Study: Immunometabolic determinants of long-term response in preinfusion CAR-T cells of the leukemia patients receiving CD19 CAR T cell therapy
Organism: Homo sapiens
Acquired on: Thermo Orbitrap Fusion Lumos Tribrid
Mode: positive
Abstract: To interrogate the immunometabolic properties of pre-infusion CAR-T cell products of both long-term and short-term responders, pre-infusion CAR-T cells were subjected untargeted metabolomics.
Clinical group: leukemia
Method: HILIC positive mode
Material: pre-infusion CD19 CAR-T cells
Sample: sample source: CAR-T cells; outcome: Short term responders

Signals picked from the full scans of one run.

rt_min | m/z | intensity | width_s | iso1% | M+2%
7.21 | 532.0538 | 1.2e5 | 7 | - | -
7.21 | 281.0545 | 1.1e5 | 3 | - | -
7.21 | 313.1626 | 1.0e5 | 7 | - | -
7.22 | 301.0344 | 1.0e6 | 4 | - | -
7.22 | 479.1119 | 7.1e5 | 3 | 11 | -
7.22 | 383.0373 | 5.9e5 | 3 | - | -
7.22 | 457.1300 | 5.4e5 | 4 | - | -
7.22 | 217.1047 | 5.1e5 | 34 | - | -
7.22 | 465.0403 | 3.9e5 | 3 | - | -
7.22 | 97.0760 | 3.6e5 | 11 | - | -
7.22 | 261.1045 | 2.5e5 | 4 | - | -
7.22 | 547.0436 | 1.8e5 | 2 | - | -
7.22 | 261.1310 | 1.6e5 | 5 | - | -
7.22 | 333.9729 | 1.5e5 | 12 | - | -
7.22 | 425.0287 | 1.3e5 | 9 | - | -
7.23 | 130.1590 | 7.6e5 | 12 | - | -
7.23 | 118.0862 | 7.0e5 | 8 | - | -
7.23 | 311.1466 | 1.4e5 | 11 | - | -
7.23 | 295.1153 | 1.4e5 | 6 | - | -
7.23 | 213.0109 | 9.7e4 | 4 | - | -
7.24 | 122.0964 | 6.3e5 | 18 | - | -
7.24 | 83.0603 | 5.1e5 | 17 | - | -
7.24 | 98.0712 | 3.7e5 | 4 | - | -
7.24 | 104.9969 | 1.3e5 | 7 | - | -
7.25 | 80.1309 | 5.6e5 | 6 | - | -
7.27 | 324.9216 | 1.6e5 | 2 | - | -
7.27 | 438.8837 | 1.5e5 | 7 | - | -
7.28 | 113.1072 | 1.0e6 | 4 | - | -
7.28 | 117.0658 | 3.2e5 | 3 | - | -
7.31 | 161.0297 | 1.5e5 | 8 | - | -
7.31 | 323.0626 | 1.3e5 | 15 | - | -
7.33 | 130.1590 | 8.2e5 | 5 | - | -
7.33 | 117.0657 | 6.5e5 | 3 | - | -
7.34 | 126.1364 | 8.1e5 | 8 | - | -
7.35 | 115.0865 | 6.3e5 | 4 | - | -
7.35 | 139.0477 | 1.3e5 | 5 | - | -
7.36 | 781.2485 | 9.7e5 | 3 | 31 | 17
7.36 | 117.0658 | 9.0e5 | 3 | - | -
7.36 | 359.1246 | 3.2e5 | 4 | - | -
7.36 | 237.0907 | 3.0e5 | 5 | - | -
7.36 | 178.2861 | 2.7e5 | 3 | - | -
7.36 | 651.2091 | 2.0e5 | 3 | - | -
7.36 | 259.0725 | 1.7e5 | 5 | - | -
7.36 | 213.0903 | 1.5e5 | 5 | - | -
7.36 | 430.1618 | 1.4e5 | 4 | - | -
7.36 | 157.1336 | 1.0e5 | 13 | - | -
7.36 | 628.1278 | 9.9e4 | 7 | - | -
7.36 | 283.0883 | 9.6e4 | 5 | - | -
7.36 | 792.2391 | 9.4e4 | 3 | - | -
7.37 | 131.1178 | 9.3e5 | 5 | - | -
7.37 | 277.0619 | 6.4e5 | 4 | - | -
7.37 | 299.0440 | 2.5e5 | 6 | - | -
7.37 | 245.1142 | 1.7e5 | 5 | - | -
7.37 | 601.1095 | 1.7e5 | 12 | - | -
7.37 | 662.1996 | 1.5e5 | 2 | 45 | -
7.37 | 267.0962 | 1.4e5 | 5 | - | -
7.38 | 129.1022 | 3.4e5 | 91 | - | -
7.39 | 83.0603 | 5.8e5 | 7 | - | -
7.39 | 87.0553 | 1.8e5 | 57 | - | -
7.40 | 97.0759 | 4.0e5 | 8 | - | -
7.40 | 368.0474 | 3.0e5 | 17 | - | -
7.40 | 403.0289 | 1.0e5 | 10 | - | -
7.41 | 80.1309 | 4.3e5 | 5 | - | -
7.43 | 95.0603 | 2.4e5 | 75 | - | -
7.44 | 414.0716 | 1.1e5 | 4 | - | -
7.44 | 462.8653 | 8.9e4 | 9 | - | -
7.45 | 131.1178 | 8.0e5 | 3 | - | -
7.45 | 110.0269 | 4.5e5 | 3 | - | -
7.45 | 271.9730 | 2.2e5 | 9 | - | -
7.45 | 324.9216 | 1.2e5 | 13 | - | -
7.46 | 235.9941 | 1.6e5 | 5 | - | -
7.46 | 126.1365 | 7.2e5 | 3 | - | -
7.46 | 153.9909 | 3.7e5 | 5 | - | -
7.46 | 126.0219 | 1.6e5 | 6 | - | -
7.46 | 317.9973 | 1.1e5 | 5 | - | -
7.47 | 97.0760 | 3.6e5 | 4 | - | -
7.47 | 169.9858 | 1.7e5 | 5 | - | -
7.48 | 107.9667 | 3.1e5 | 7 | - | -
7.48 | 244.9541 | 2.6e5 | 13 | - | -
7.48 | 462.9197 | 1.7e5 | 14 | 32 | -
7.48 | 189.9700 | 1.2e5 | 12 | - | -
7.49 | 302.9397 | 5.5e5 | 16 | 15 | -
7.49 | 326.9761 | 2.4e5 | 13 | 20 | -
7.49 | 380.9168 | 1.8e5 | 14 | 25 | 18
7.49 | 338.8699 | 1.8e5 | 8 | - | -
7.49 | 267.0092 | 1.6e5 | 26 | - | -
7.49 | 356.8805 | 1.6e5 | 9 | 19 | -
7.49 | 404.9533 | 1.3e5 | 11 | - | -
7.49 | 362.9062 | 1.2e5 | 11 | - | -
7.49 | 402.8988 | 1.2e5 | 8 | - | -
7.49 | 177.0135 | 1.1e5 | 4 | - | -
7.49 | 242.9728 | 1.0e5 | 16 | - | -
7.50 | 198.9954 | 1.1e5 | 4 | - | -
7.52 | 80.1309 | 3.7e5 | 6 | - | -
7.53 | 98.0712 | 2.8e5 | 3 | - | -
7.53 | 131.0814 | 2.4e5 | 14 | - | -
7.53 | 81.0447 | 2.7e5 | 30 | - | -
7.54 | 126.1364 | 7.1e5 | 10 | - | -
7.55 | 131.1178 | 8.8e5 | 10 | - | -
7.55 | 83.0603 | 5.9e5 | 8 | - | -
7.55 | 97.0759 | 4.0e5 | 5 | - | -
7.58 | 132.0654 | 4.9e5 | 2 | - | -
7.59 | 134.0188 | 3.4e5 | 7 | - | -
7.59 | 107.9667 | 2.8e5 | 20 | - | -
7.60 | 132.0767 | 8.9e5 | 3 | - | -
7.60 | 503.9084 | 9.5e4 | 3 | - | -
7.61 | 80.1309 | 3.6e5 | 14 | - | -
7.61 | 147.0765 | 2.1e5 | 9 | - | -
7.61 | 90.0549 | 1.9e5 | 9 | - | -
7.61 | 121.0841 | 1.6e5 | 102 | - | -
7.61 | 184.0946 | 1.1e5 | 9 | - | -
7.62 | 176.0294 | 2.0e5 | 9 | - | -
7.62 | 176.0407 | 1.0e5 | 8 | - | -
7.64 | 87.0916 | 4.4e5 | 34 | 6 | -
7.66 | 131.1178 | 7.4e5 | 4 | - | -
7.66 | 132.0655 | 7.3e5 | 5 | 6 | -
7.66 | 146.0925 | 2.4e5 | 7 | - | -
7.67 | 126.1364 | 6.2e5 | 5 | - | -
7.68 | 264.1594 | 1.7e5 | 88 | - | -
7.68 | 154.0587 | 1.0e5 | 9 | - | -
7.68 | 244.9798 | 9.9e4 | 7 | - | -
7.69 | 242.1153 | 1.0e6 | 11 | 8 | -
7.69 | 264.0972 | 3.6e5 | 12 | - | -
7.69 | 115.0865 | 6.6e5 | 32 | - | -
7.69 | 83.0603 | 6.3e5 | 8 | - | -
7.69 | 87.0916 | 4.4e5 | 11 | - | -
7.69 | 100.0756 | 2.3e5 | 31 | - | -
7.69 | 92.0368 | 1.6e5 | 89 | - | -
7.69 | 334.0549 | 1.0e5 | 4 | - | -
7.70 | 97.0760 | 3.9e5 | 10 | - | -
7.70 | 188.1030 | 2.9e5 | 10 | - | -
7.70 | 162.9069 | 1.0e5 | 27 | - | -
7.71 | 131.1178 | 8.6e5 | 7 | - | -
7.71 | 164.9299 | 3.1e5 | 27 | - | -
7.71 | 80.9478 | 2.0e5 | 27 | - | -
7.71 | 361.0657 | 1.1e5 | 5 | - | -
7.71 | 82.9448 | 9.4e4 | 26 | - | -
7.73 | 83.0603 | 5.9e5 | 2 | - | -
7.74 | 142.9481 | 3.2e5 | 27 | - | -
7.74 | 111.0552 | 2.2e5 | 53 | - | -
7.76 | 122.0812 | 3.1e5 | 17 | - | -
7.77 | 125.1073 | 3.1e5 | 36 | - | -
7.77 | 126.1364 | 5.9e5 | 6 | - | -
7.79 | 122.0812 | 3.5e5 | 2 | - | -
7.79 | 239.0438 | 1.9e5 | 4 | - | -
7.80 | 195.0798 | 4.8e5 | 4 | - | -
7.80 | 217.0618 | 4.7e5 | 4 | 6 | -
7.82 | 125.1073 | 3.3e5 | 8 | - | -
7.84 | 131.1178 | 8.1e5 | 2 | - | -
7.84 | 97.0759 | 4.4e5 | 5 | - | -
7.84 | 393.0537 | 3.7e5 | 7 | 13 | 32
7.84 | 80.1309 | 3.0e5 | 3 | - | -
7.84 | 126.1364 | 5.2e5 | 3 | - | -
7.84 | 225.2075 | 5.2e5 | 52 | - | -
7.84 | 420.0727 | 2.1e5 | 6 | - | -
7.84 | 417.0982 | 1.8e5 | 8 | - | -
7.84 | 455.0538 | 1.4e5 | 8 | - | -
7.85 | 160.1332 | 2.8e5 | 7 | - | -
7.85 | 164.0294 | 2.2e5 | 5 | - | -
7.87 | 98.0712 | 2.2e5 | 2 | - | -
7.88 | 131.1178 | 8.2e5 | 8 | - | -
7.88 | 83.0603 | 6.4e5 | 12 | - | -
7.88 | 117.0658 | 2.4e5 | 6 | - | -
7.89 | 423.0642 | 7.2e5 | 11 | 17 | 37
7.89 | 450.0831 | 4.0e5 | 11 | - | -
7.90 | 104.0706 | 5.8e5 | 10 | 5 | -
7.90 | 447.1086 | 4.8e5 | 9 | 16 | -
7.90 | 247.0578 | 4.5e5 | 12 | - | -
7.90 | 129.0658 | 4.0e5 | 8 | - | -
7.90 | 347.0940 | 3.2e5 | 7 | - | -
7.90 | 102.0549 | 1.9e5 | 10 | - | -
7.90 | 369.0759 | 1.7e5 | 5 | - | -
7.90 | 506.1454 | 1.5e5 | 7 | - | -
7.90 | 266.1728 | 1.3e5 | 78 | - | -
7.90 | 288.0875 | 1.0e5 | 39 | - | -
7.91 | 765.1793 | 1.9e5 | 8 | - | -
7.91 | 87.0440 | 1.7e5 | 12 | - | -
7.92 | 120.0655 | 7.3e5 | 10 | - | -
7.92 | 359.1247 | 4.6e5 | 25 | - | -
7.92 | 80.1309 | 3.1e5 | 11 | - | -
7.92 | 174.0873 | 2.7e5 | 8 | - | -
7.92 | 203.2198 | 2.7e5 | 106 | - | -
7.92 | 97.0283 | 2.2e5 | 13 | - | -
7.92 | 74.0600 | 1.5e5 | 11 | - | -
7.92 | 139.1229 | 1.1e5 | 82 | - | -
7.93 | 90.0549 | 7.5e5 | 9 | - | -
7.93 | 365.1325 | 3.6e5 | 8 | - | -
7.93 | 729.2026 | 1.8e5 | 7 | 29 | -
7.93 | 633.1378 | 1.3e5 | 5 | - | -
7.93 | 101.0597 | 1.3e5 | 10 | - | -
7.93 | 361.1537 | 1.2e5 | 8 | - | -
7.93 | 335.1189 | 1.0e5 | 9 | - | -
7.93 | 351.0689 | 3.7e5 | 12 | - | -
7.93 | 333.0795 | 1.4e5 | 11 | - | -
7.93 | 178.2830 | 1.4e5 | 5 | - | -
7.94 | 217.1295 | 1.5e5 | 9 | - | -
7.95 | 430.1616 | 2.3e5 | 12 | - | -
7.95 | 349.1318 | 2.2e5 | 8 | - | -
7.95 | 313.1132 | 1.0e5 | 24 | - | -
7.96 | 485.0642 | 3.6e5 | 11 | - | -
